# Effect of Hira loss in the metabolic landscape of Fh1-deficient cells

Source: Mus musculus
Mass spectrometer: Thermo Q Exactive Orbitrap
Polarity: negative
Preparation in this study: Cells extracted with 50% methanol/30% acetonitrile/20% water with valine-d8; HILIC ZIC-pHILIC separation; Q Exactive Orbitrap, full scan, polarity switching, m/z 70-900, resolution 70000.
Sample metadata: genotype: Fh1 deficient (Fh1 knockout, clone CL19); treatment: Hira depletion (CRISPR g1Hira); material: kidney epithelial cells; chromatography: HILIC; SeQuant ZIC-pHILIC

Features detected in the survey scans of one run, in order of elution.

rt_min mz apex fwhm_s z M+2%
8.49 85.029 5.7e5 42 - -
8.49 360.012 3.8e5 31 - -
8.49 80.917 3.5e5 16 - -
8.49 149.046 2.5e5 42 - -
8.49 125.900 2.2e5 14 - -
8.49 473.240 1.4e5 39 - -
8.49 178.072 1.4e5 24 - -
8.49 353.110 1.3e5 32 - -
8.49 79.956 1.3e5 34 - -
8.49 319.071 1.0e5 23 - -
8.49 188.057 9.0e4 15 - -
8.51 463.095 4.5e5 19 1 -
8.51 282.034 2.4e5 32 - -
8.51 164.036 2.3e5 92 - -
8.51 438.985 2.0e5 21 - -
8.51 541.072 1.4e5 17 - -
8.51 127.051 1.2e5 47 - -
8.53 191.068 1.0e6 15 1 -
8.53 273.121 4.2e5 14 - -
8.53 99.056 1.5e5 45 - -
8.53 330.123 1.3e5 42 - -
8.53 601.234 1.2e5 24 - -
8.53 401.077 7.7e4 15 - -
8.54 390.145 5.3e5 43 - -
8.54 221.183 1.9e5 237 - -
8.54 102.028 7.8e4 8 - -
8.56 406.173 9.8e4 27 - -
8.58 71.014 9.3e5 10 - -
8.58 74.024 3.5e5 7 - -
8.58 336.131 7.9e4 16 - -
8.60 445.084 6.9e5 27 1 -
8.60 368.125 6.6e5 42 - -
8.60 393.134 2.3e5 9 - -
8.60 256.087 1.7e5 57 - -
8.60 224.093 1.6e5 65 - -
8.60 210.081 1.5e5 43 - -
8.60 383.116 1.2e5 9 - -
8.60 311.169 1.2e5 25 - -
8.60 261.984 9.7e4 28 - -
8.60 120.046 8.7e4 25 - -
8.60 221.151 8.4e4 43 - -
8.60 508.220 7.6e4 14 - -
8.62 72.009 1.0e6 6 - -
8.62 417.190 4.8e5 33 1 -
8.62 243.088 4.3e5 67 - -
8.62 118.046 3.4e5 12 - -
8.62 340.071 1.7e5 16 - -
8.62 172.993 1.5e5 66 - -
8.62 325.185 1.2e5 38 - -
8.62 79.956 1.0e5 14 - -
8.62 107.050 1.0e5 64 - -
8.62 344.151 8.7e4 24 - -
8.62 155.083 7.8e4 7 - -
8.64 229.072 6.0e5 49 1 -
8.64 292.017 5.5e5 15 - -
8.64 300.131 4.2e5 16 - -
8.64 308.116 2.9e5 13 - -
8.64 444.087 2.0e5 23 - -
8.64 182.050 1.9e5 10 - -
8.64 307.095 1.9e5 16 - -
8.64 194.119 1.4e5 47 - -
8.64 202.073 1.2e5 54 - -
8.64 419.012 1.0e5 44 - -
8.66 211.084 6.7e5 13 - -
8.66 310.130 4.0e5 50 1 -
8.66 244.120 3.3e5 29 - -
8.66 240.088 2.8e5 105 - -
8.66 141.003 2.1e5 45 - -
8.66 222.062 1.9e5 42 - -
8.66 555.156 1.8e5 23 - -
8.66 461.161 1.6e5 40 - -
8.66 470.181 1.5e5 5 - -
8.66 326.125 1.5e5 16 - -
8.66 174.077 1.4e5 35 - -
8.66 172.001 1.2e5 49 - -
8.66 285.099 1.0e5 9 - -
8.66 247.083 7.6e4 8 - -
8.68 329.140 9.8e5 14 1 -
8.68 259.092 7.1e5 12 1 -
8.68 277.034 5.4e5 33 - -
8.68 265.149 5.3e5 42 1 -
8.68 74.530 4.5e5 15 - -
8.68 280.104 3.8e5 12 - -
8.68 245.096 3.3e5 9 - -
8.68 282.099 2.8e5 63 - -
8.68 296.115 2.6e5 47 - -
8.68 486.165 2.3e5 14 - -
8.68 91.778 2.3e5 23 - -
8.68 135.971 2.3e5 108 - -
8.68 83.014 2.0e5 46 - -
8.68 189.077 2.0e5 40 - -
8.68 196.029 1.9e5 12 - -
8.68 225.077 1.9e5 63 - -
8.68 188.093 1.7e5 37 - -
8.68 149.097 1.5e5 46 - -
8.68 216.060 1.3e5 45 - -
8.68 307.167 1.2e5 61 - -
8.68 167.054 1.2e5 24 - -
8.68 370.114 1.1e5 10 - -
8.68 342.135 1.1e5 24 - -
8.68 144.038 1.1e5 30 - -
8.68 274.178 1.0e5 10 - -
8.68 540.228 1.0e5 13 - -
8.68 323.080 9.9e4 9 - -
8.68 313.094 8.6e4 9 - -
8.68 566.247 8.3e4 8 - -
8.70 74.025 7.6e5 6 - -
8.70 259.083 2.2e5 47 - -
8.70 154.088 1.7e5 56 - -
8.70 239.060 1.6e5 110 - -
8.70 140.011 1.6e5 46 - -
8.70 178.018 1.6e5 9 - -
8.70 211.062 1.5e5 51 - -
8.70 220.793 1.5e5 59 - -
8.70 397.117 1.4e5 15 - -
8.70 127.040 1.2e5 56 - -
8.70 328.126 1.1e5 10 - -
8.70 137.987 1.0e5 20 - -
8.72 129.033 7.0e5 13 - -
8.72 375.155 5.8e5 14 1 -
8.72 196.055 4.7e5 21 - -
8.72 119.048 2.8e5 13 - -
8.72 125.900 2.7e5 22 - -
8.72 100.986 2.0e5 64 - -
8.72 125.025 1.6e5 49 - -
8.72 245.067 1.6e5 38 - -
8.72 118.086 1.2e5 10 - -
8.72 200.055 1.1e5 18 - -
8.72 384.121 9.1e4 17 - -
8.72 586.243 8.9e4 10 - -
8.72 268.120 8.2e4 17 - -
8.72 244.099 7.8e4 7 - -
8.72 368.157 7.6e4 9 - -
8.74 136.992 8.6e5 57 - -
8.74 85.029 6.1e5 10 - -
8.74 80.917 3.9e5 23 - -
8.74 376.093 2.1e5 16 - -
8.74 217.038 2.0e5 6 - -
8.74 278.982 1.9e5 35 - -
8.74 322.096 1.3e5 10 - -
8.74 177.041 1.3e5 10 - -
8.74 118.018 1.2e5 13 - -
8.74 215.025 1.2e5 13 - -
8.74 317.125 1.1e5 8 - -
8.74 283.083 9.8e4 13 - -
8.74 307.085 9.5e4 22 - -
8.74 398.183 8.8e4 15 - -
8.74 255.088 8.5e4 25 - -
8.76 118.044 1.5e5 7 - -
8.76 197.056 1.2e5 17 - -
8.76 245.103 9.1e4 9 - -
8.76 225.062 8.0e4 17 - -
8.77 311.110 7.7e5 14 1 -
8.77 369.111 6.9e5 23 - -
8.77 74.025 5.0e5 8 - -
8.77 382.105 3.0e5 20 - -
8.77 72.993 1.6e5 46 - -
8.77 367.130 1.5e5 18 - -
8.77 272.115 1.4e5 28 - -
8.77 97.030 1.2e5 14 - -
8.77 145.124 1.0e5 10 - -
8.77 217.072 1.0e5 27 - -
8.77 449.167 9.2e4 21 - -
8.77 102.028 8.9e4 17 - -
8.77 196.098 8.6e4 9 - -
8.79 123.902 7.6e5 52 - -
8.79 546.174 6.8e5 22 - -
8.79 243.056 1.4e5 20 - -
8.79 418.191 1.3e5 12 - -
8.79 354.074 1.2e5 14 - -
8.79 391.149 1.1e5 9 - -
8.79 110.000 9.0e4 21 - -
8.79 191.057 8.9e4 8 - -
8.79 299.026 8.3e4 13 - -
8.79 277.087 7.6e4 6 - -
8.81 385.117 2.3e5 21 - -
8.81 205.053 2.2e5 35 - -
8.81 123.057 1.4e5 24 - -
8.81 360.124 1.3e5 12 - -
8.81 78.959 1.3e5 6 - -
8.81 647.248 1.2e5 14 - -
8.81 125.097 1.2e5 14 - -
8.81 430.157 1.0e5 6 - -
8.81 194.083 8.0e4 17 - -
8.83 71.014 9.6e5 18 - -
8.83 308.099 5.5e5 48 1 -
8.83 310.115 3.2e5 7 - -
8.83 418.173 3.1e5 44 - -
8.83 133.087 1.3e5 16 - -
8.83 211.002 1.2e5 7 - -
8.83 120.046 1.0e5 16 - -
8.83 178.051 9.0e4 6 - -
8.83 258.099 8.7e4 8 - -
8.83 218.079 7.8e4 9 - -
8.83 315.109 7.8e4 37 - -
8.85 155.002 1.6e5 10 - -
8.85 114.028 1.4e5 12 - -
8.87 155.072 8.4e4 15 - -
8.87 271.119 8.1e4 20 - -
8.89 382.049 5.5e5 9 - -
8.89 297.973 4.5e5 18 - -
8.89 144.111 2.2e5 65 - -
8.89 554.159 1.2e5 16 - -
8.89 167.054 1.1e5 35 - -
8.89 141.012 7.6e4 9 - -
8.91 85.029 5.5e5 18 - -
8.91 436.114 2.6e5 9 - -
8.93 492.121 1.9e5 12 - -
8.93 99.022 9.0e4 8 - -
8.93 92.025 8.8e4 10 - -
8.95 123.902 5.8e5 6 - -
8.95 129.033 5.5e5 87 - -
8.95 585.126 1.9e5 13 - -
8.95 749.082 1.5e5 8 - -
8.95 433.114 1.4e5 5 - -
8.95 353.090 8.7e4 8 - -
8.97 271.005 6.0e5 14 - -
8.97 124.001 4.1e5 12 - -
8.97 624.067 2.5e5 8 - -
8.97 123.998 2.1e5 13 - -
8.97 521.035 1.2e5 6 - -
8.97 164.083 1.1e5 8 - -
8.99 499.053 7.9e5 9 - -
8.99 79.957 6.5e5 15 - -
8.99 124.000 3.4e5 6 - -
8.99 123.971 3.1e5 8 - -
8.99 141.092 1.6e5 142 - -
8.99 214.072 1.5e5 14 - -
8.99 374.037 1.1e5 5 - -
8.99 194.050 9.0e4 15 - -
8.99 874.097 8.9e4 5 - -
9.01 79.956 4.7e5 20 - -
9.01 106.981 1.8e5 13 - -
9.01 501.048 1.4e5 7 - -
9.01 632.144 1.2e5 6 - -
9.02 125.005 6.8e5 14 - -
9.02 125.900 2.7e5 31 - -
9.02 460.111 1.4e5 7 - -
9.02 99.022 1.0e5 8 - -
9.04 164.000 2.7e5 12 - -
9.04 185.065 1.5e5 17 - -
9.04 505.108 1.1e5 5 - -
9.06 292.073 1.0e6 15 - -
9.06 506.126 6.7e5 9 1 -
9.06 436.160 3.7e5 35 - -
9.06 631.142 3.4e5 12 - -
9.06 123.972 3.4e5 7 - -
9.06 286.061 3.0e5 14 - -
9.06 294.070 2.7e5 6 - -
9.06 756.156 1.8e5 7 - -
9.06 346.128 1.4e5 9 - -
9.06 124.018 1.4e5 16 - -
9.06 249.150 1.1e5 45 - -
9.06 228.052 1.1e5 14 - -
9.06 378.098 1.0e5 8 - -
9.06 272.115 1.0e5 6 - -
9.08 84.009 5.4e5 144 - -
9.08 328.117 2.2e5 10 - -
9.08 243.985 1.1e5 8 - -
9.08 178.840 1.1e5 18 - -
9.08 166.023 9.8e4 6 - -
9.10 341.151 2.1e5 12 - -
9.10 592.199 1.2e5 9 - -
9.10 299.118 1.1e5 8 - -
9.12 306.049 2.1e5 25 - -
9.12 763.230 1.6e5 6 - -
9.12 181.062 1.4e5 38 - -
9.12 122.033 1.2e5 6 - -
9.12 368.125 1.2e5 10 - -
9.12 126.056 1.0e5 10 - -
9.12 127.040 9.7e4 12 - -
9.12 437.163 8.9e4 18 - -
9.12 141.056 8.2e4 9 - -
9.14 78.958 1.7e5 7 - -
9.14 86.025 1.5e5 170 - -
9.14 270.099 1.2e5 8 - -
9.14 132.030 8.5e4 31 - -
9.16 239.141 9.4e5 152 1 -
9.16 78.958 3.3e5 14 - -
9.16 245.115 3.2e5 12 - -
9.16 316.117 3.1e5 16 - -
9.16 112.052 2.6e5 188 - -
9.16 306.087 1.5e5 10 - -
9.16 124.122 1.2e5 39 - -
9.16 281.096 1.1e5 12 - -
9.16 345.144 9.5e4 7 - -
9.16 111.045 9.4e4 13 - -
9.16 144.030 8.3e4 30 - -
9.16 166.046 7.8e4 9 - -
9.18 513.200 9.4e5 9 1 -
9.18 79.525 3.8e5 14 - -
9.18 227.093 3.5e5 44 - -
9.18 282.092 3.5e5 14 - -
9.18 181.028 3.1e5 12 - -
9.18 360.070 3.0e5 15 - -
9.18 638.215 2.9e5 10 1 -
9.18 279.078 2.0e5 13 - -
9.18 199.098 1.8e5 12 - -
9.18 72.009 1.6e5 20 - -
9.18 644.270 1.3e5 7 - -
9.18 202.072 1.2e5 12 - -
9.18 188.093 1.2e5 27 - -
9.18 506.219 1.1e5 8 - -
9.18 182.046 7.8e4 30 - -
9.20 423.158 8.7e5 14 1 -
9.20 230.020 7.8e5 14 - -
9.20 152.996 4.8e5 12 - -
9.20 78.959 4.0e5 8 - -
9.20 213.017 3.7e5 15 - -
9.20 202.084 3.6e5 12 - -
9.20 241.072 3.4e5 41 - -
9.20 832.303 1.9e5 9 - -
9.20 294.070 1.6e5 10 - -
9.20 99.009 1.4e5 8 - -
9.20 156.991 1.2e5 10 - -
9.20 288.050 1.1e5 9 - -
9.20 192.067 7.9e4 29 - -
9.20 400.130 7.7e4 9 - -
9.22 575.200 5.3e5 10 - -
9.22 192.989 3.5e5 14 - -
9.22 156.067 3.3e5 80 - -
9.22 442.126 2.7e5 8 - -
9.22 162.077 2.2e5 10 - -
9.22 303.097 2.0e5 14 - -
9.22 258.039 2.0e5 14 - -
9.22 176.057 1.4e5 28 - -
9.22 167.012 1.2e5 13 - -
9.22 210.077 1.0e5 13 - -
9.22 557.189 1.0e5 8 - -
9.22 219.004 7.8e4 9 - -
9.24 300.086 4.4e5 14 1 -
9.24 334.126 4.1e5 9 - -
9.24 215.093 2.9e5 39 - -
9.24 125.001 2.7e5 13 - -
9.24 354.073 2.0e5 15 - -
9.24 349.163 1.8e5 15 - -
9.24 170.102 1.4e5 31 - -
9.24 321.104 1.4e5 8 - -
9.24 174.077 1.2e5 19 - -
9.24 340.079 1.0e5 10 - -
9.24 254.989 9.4e4 8 - -
9.24 111.957 9.2e4 9 - -
9.24 359.074 9.1e4 15 - -
9.24 158.046 9.0e4 30 - -
9.24 680.261 8.4e4 7 - -
9.25 146.046 3.3e5 37 - -
9.25 411.166 2.2e5 12 - -
9.25 283.107 1.2e5 8 - -
9.25 242.044 9.2e4 13 - -
9.25 352.084 8.3e4 9 - -
9.25 155.083 7.9e4 34 - -
9.25 171.030 7.7e4 34 - -
9.27 309.132 2.0e5 12 - -
9.27 110.072 1.8e5 37 - -
9.27 174.049 9.5e4 27 - -
9.27 428.216 8.1e4 14 - -
9.29 215.033 6.5e5 5 - -
9.29 134.895 1.4e5 8 - -
9.29 131.046 1.1e5 14 - -
9.29 228.065 9.2e4 10 - -
9.29 99.022 7.7e4 6 - -
9.31 186.077 8.6e4 23 - -
9.31 622.220 8.5e4 6 - -
9.33 161.057 1.0e6 14 1 -
9.33 304.062 3.2e5 39 - -
9.33 125.900 2.6e5 22 - -
9.33 155.060 2.3e5 21 - -
9.35 365.116 3.1e5 9 - -
9.35 576.204 1.3e5 19 - -
9.37 288.077 4.4e5 14 - -
9.37 154.037 3.5e5 38 - -
9.37 137.036 2.1e5 40 - -
9.37 348.088 1.3e5 13 - -
9.37 154.056 1.0e5 19 - -
9.37 137.987 9.9e4 24 - -
9.37 171.020 8.1e4 27 - -
9.37 93.019 7.9e4 46 - -
9.39 297.973 3.4e5 17 - -
9.41 129.092 1.0e6 39 - -
9.41 154.069 1.1e5 14 - -
9.41 93.010 8.4e4 34 - -
9.41 148.005 8.0e4 10 - -
9.43 290.092 3.7e5 13 - -
9.43 530.190 1.1e5 14 - -
9.43 166.062 1.1e5 24 - -
9.43 167.054 1.1e5 9 - -
9.43 120.046 8.4e4 24 - -
9.43 94.993 8.0e4 26 - -
9.45 359.956 5.8e5 12 1 15
9.45 283.975 4.7e5 12 - -
9.45 282.977 4.3e5 12 1 -
9.45 239.015 3.8e5 9 - -
9.45 420.119 2.5e5 13 - -
9.45 178.816 1.6e5 26 - -
9.45 450.103 1.6e5 8 - -
9.45 347.104 9.7e4 56 - -
9.45 219.187 8.3e4 13 - -
9.45 185.094 7.6e4 23 - -
9.47 288.121 1.0e6 10 1 -
9.47 194.906 3.8e5 17 - -
